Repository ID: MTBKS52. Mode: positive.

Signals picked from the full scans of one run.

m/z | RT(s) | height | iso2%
117.964 | 277 | 9.7e0 | -
111.986 | 278 | 1.8e1 | -
130.008 | 278 | 1.1e1 | -
107.071 | 278 | 1.0e1 | -
611.184 | 279 | 2.0e1 | -
137.065 | 279 | 2.1e1 | -
139.991 | 279 | 9.1e0 | -
626.204 | 280 | 1.3e1 | -
671.190 | 280 | 1.1e1 | -
145.932 | 280 | 1.1e1 | -
171.994 | 280 | 1.0e1 | -
609.189 | 280 | 3.0e1 | -
540.245 | 282 | 1.8e1 | -
331.156 | 282 | 2.5e1 | -
584.232 | 283 | 1.1e1 | -
111.988 | 284 | 1.8e1 | -
112.962 | 285 | 1.1e1 | -
169.978 | 285 | 1.0e1 | -
802.247 | 287 | 1.4e1 | -
112.018 | 287 | 1.6e1 | -
596.170 | 287 | 1.6e1 | -
115.970 | 287 | 1.4e1 | -
102.015 | 287 | 1.0e1 | -
186.960 | 288 | 4.4e1 | -
114.971 | 288 | 9.1e0 | -
141.963 | 288 | 4.1e1 | -
111.985 | 289 | 2.4e1 | -
758.704 | 289 | 9.1e0 | -
375.007 | 290 | 3.3e1 | -
207.070 | 290 | 2.5e1 | -
100.511 | 290 | 1.1e1 | -
678.090 | 291 | 2.6e1 | -
165.059 | 291 | 2.5e1 | -
823.202 | 291 | 2.5e1 | -
857.155 | 291 | 1.5e1 | -
395.204 | 291 | 1.1e1 | -
854.143 | 291 | 3.8e1 | -
746.128 | 291 | 1.4e1 | -
177.059 | 292 | 4.7e1 | -
782.664 | 292 | 2.8e1 | -
